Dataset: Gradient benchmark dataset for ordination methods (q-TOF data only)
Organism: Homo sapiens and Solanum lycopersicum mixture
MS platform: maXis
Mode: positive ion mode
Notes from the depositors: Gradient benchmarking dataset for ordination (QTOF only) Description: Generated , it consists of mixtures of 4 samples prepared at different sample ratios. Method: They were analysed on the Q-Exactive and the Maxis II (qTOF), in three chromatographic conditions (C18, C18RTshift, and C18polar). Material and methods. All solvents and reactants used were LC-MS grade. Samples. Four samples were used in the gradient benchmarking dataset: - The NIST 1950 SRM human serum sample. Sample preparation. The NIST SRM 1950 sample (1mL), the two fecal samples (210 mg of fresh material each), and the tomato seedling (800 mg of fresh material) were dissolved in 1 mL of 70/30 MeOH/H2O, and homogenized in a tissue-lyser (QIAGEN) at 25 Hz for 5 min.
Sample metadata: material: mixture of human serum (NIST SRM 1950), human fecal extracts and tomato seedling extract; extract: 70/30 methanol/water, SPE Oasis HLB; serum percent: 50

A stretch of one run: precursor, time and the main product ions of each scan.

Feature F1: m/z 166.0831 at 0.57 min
Peak	Product m/z	RA
1	91.054	6
2	103.053	100
3	104.055	11
4	107.074	3
5	120.080	67
6	121.084	4

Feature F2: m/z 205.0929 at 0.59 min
Peak	Product m/z	RA
1	115.053	29
2	117.061	12
3	118.063	100
4	130.064	18
5	132.077	27
6	142.063	25
7	143.071	62
8	144.079	29
9	146.060	48
10	170.060	15

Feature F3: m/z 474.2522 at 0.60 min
Peak	Product m/z	RA
1	123.043	8
2	155.081	7
3	165.055	14
4	222.112	100
5	223.115	17
6	236.134	6
7	293.189	5

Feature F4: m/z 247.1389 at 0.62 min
Peak	Product m/z	RA
1	118.064	50
2	119.069	6
3	142.061	8
4	143.070	20
5	144.080	28
6	145.081	9
7	146.058	100
8	147.063	13
9	170.058	19
10	188.069	34

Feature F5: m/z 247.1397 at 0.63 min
Peak	Product m/z	RA
1	117.067	7
2	118.063	66
3	119.066	6
4	142.066	8
5	143.071	26
6	144.079	53
7	146.058	100
8	147.061	10
9	170.060	14
10	188.068	31

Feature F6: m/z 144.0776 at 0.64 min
Peak	Product m/z	RA
1	89.038	28
2	91.055	15
3	103.049	20
4	115.051	100
5	116.050	25
6	117.057	76
7	127.050	15
8	128.053	15
9	142.063	34
10	144.078	95

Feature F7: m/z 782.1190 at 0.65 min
Peak	Product m/z	RA
1	144.079	100
2	145.083	11
3	161.107	9
4	622.029	17

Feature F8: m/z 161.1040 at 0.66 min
Peak	Product m/z	RA
1	91.051	9
2	115.053	35
3	116.058	6
4	117.066	26
5	128.052	9
6	142.062	6
7	143.072	60
8	144.080	100
9	145.083	15
10	155.059	12

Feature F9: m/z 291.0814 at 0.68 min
Peak	Product m/z	RA
1	105.030	7
2	111.043	8
3	119.047	8
4	123.043	62
5	139.038	100
6	147.043	52
7	161.058	27
8	165.055	8
9	189.056	8
10	207.066	17

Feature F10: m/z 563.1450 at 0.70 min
Peak	Product m/z	RA
1	107.047	54
2	119.048	42
3	139.039	60
4	147.043	100
5	167.032	29
6	231.064	38
7	255.063	39
8	273.076	38
9	285.074	31
10	287.055	66

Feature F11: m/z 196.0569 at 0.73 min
Peak	Product m/z	RA
1	108.043	37
2	110.069	29
3	123.041	19
4	135.045	9
5	136.039	39
6	138.066	100
7	139.070	10
8	150.055	7
9	154.049	6
10	178.047	12

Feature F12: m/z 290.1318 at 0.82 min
Peak	Product m/z	RA
1	82.063	5
2	105.032	32
3	119.047	7
4	122.099	7
5	124.112	6
6	139.036	5
7	150.091	16
8	168.100	100
9	169.105	17
10	272.126	7

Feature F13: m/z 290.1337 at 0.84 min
Peak	Product m/z	RA
1	91.052	4
2	105.032	30
3	119.047	7
4	122.094	6
5	150.090	16
6	168.101	100
7	169.105	8
8	272.126	5
9	290.137	13

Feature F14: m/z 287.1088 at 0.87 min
Peak	Product m/z	RA
1	105.033	31
2	119.049	9
3	150.089	17
4	168.101	100
5	172.086	28
6	173.107	20
7	216.074	14
8	243.085	17
9	272.128	9
10	287.111	15

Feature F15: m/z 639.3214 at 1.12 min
Peak	Product m/z	RA
1	219.151	23
2	222.112	25
3	223.116	11
4	293.187	30
5	518.012	10
6	539.999	9
7	582.009	13
8	602.021	100
9	603.032	11
10	637.269	12

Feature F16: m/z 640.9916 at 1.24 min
Peak	Product m/z	RA
1	222.104	6
2	435.976	8
3	518.004	13
4	539.997	12
5	561.999	8
6	582.007	14
7	583.014	6
8	602.023	100
9	603.024	7
10	622.023	7

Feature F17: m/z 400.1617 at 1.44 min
Peak	Product m/z	RA
1	115.959	62
2	116.964	11
3	133.969	55
4	221.108	100
5	222.109	14
6	247.933	23
7	331.949	14
8	333.954	14
9	373.965	14
10	395.961	14

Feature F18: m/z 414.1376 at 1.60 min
Peak	Product m/z	RA
1	100.077	4
2	126.090	6
3	159.114	4
4	172.095	12
5	221.107	100
6	222.111	22
7	247.123	12
8	248.140	4
9	366.185	11
10	414.134	5

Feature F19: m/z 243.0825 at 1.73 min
Peak	Product m/z	RA
1	118.063	12
2	145.076	38
3	170.072	29
4	172.085	100
5	173.088	15
6	198.065	93
7	199.071	18
8	200.082	21
9	216.078	86
10	217.077	16

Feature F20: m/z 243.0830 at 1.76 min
Peak	Product m/z	RA
1	103.052	11
2	145.074	26
3	170.070	36
4	172.086	100
5	173.089	12
6	198.066	85
7	199.069	16
8	200.081	14
9	216.076	75
10	243.086	43

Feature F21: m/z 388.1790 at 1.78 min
Peak	Product m/z	RA
1	113.063	6
2	133.063	35
3	188.093	6
4	191.071	100
5	192.070	16
6	207.029	6
7	215.079	6
8	353.134	9
9	354.161	9
10	371.159	14

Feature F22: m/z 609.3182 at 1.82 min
Peak	Product m/z	RA
1	136.073	6
2	189.138	6
3	207.153	11
4	222.114	100
5	223.115	17
6	287.146	6
7	293.183	12
8	371.198	12
9	427.275	7
10	607.319	6

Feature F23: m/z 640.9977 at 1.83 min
Peak	Product m/z	RA
1	337.204	7
2	517.997	6
3	519.985	5
4	540.004	8
5	541.999	7
6	562.010	5
7	582.021	9
8	602.021	100
9	603.022	13
10	637.971	6

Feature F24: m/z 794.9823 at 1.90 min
Peak	Product m/z	RA
1	110.069	37
2	263.137	100
3	264.144	16
4	310.138	19
5	311.134	15
6	400.195	15
7	464.219	22
8	492.210	13
9	711.921	19
10	729.937	16

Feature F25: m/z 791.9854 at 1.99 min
Peak	Product m/z	RA
1	110.069	27
2	263.139	100
3	264.145	12
4	283.142	9
5	310.137	14
6	311.135	14
7	415.206	10
8	464.207	9
9	709.930	10
10	729.930	17

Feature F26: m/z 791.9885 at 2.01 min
Peak	Product m/z	RA
1	110.070	44
2	213.087	10
3	263.139	100
4	264.141	14
5	283.140	9
6	310.141	18
7	311.135	18
8	464.215	13
9	492.217	9
10	527.737	11

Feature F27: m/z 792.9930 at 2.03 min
Peak	Product m/z	RA
1	110.070	56
2	155.080	11
3	263.138	100
4	264.144	16
5	310.141	25
6	311.135	22
7	382.185	11
8	443.206	9
9	464.216	14
10	527.745	9

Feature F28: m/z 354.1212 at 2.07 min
Peak	Product m/z	RA
1	209.027	7
2	210.037	100
3	211.039	17
4	221.106	65
5	222.113	8
6	247.125	9
7	253.079	90
8	254.084	18
9	279.094	29
10	280.097	6

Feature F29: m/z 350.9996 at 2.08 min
Peak	Product m/z	RA
1	209.028	8
2	210.037	100
3	221.107	33
4	247.124	10
5	247.930	5
6	253.078	57
7	279.093	17

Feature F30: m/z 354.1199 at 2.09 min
Peak	Product m/z	RA
1	209.028	6
2	210.036	100
3	211.036	13
4	221.107	46
5	222.109	7
6	247.123	10
7	253.079	66
8	254.082	9
9	279.095	17
10	280.096	4
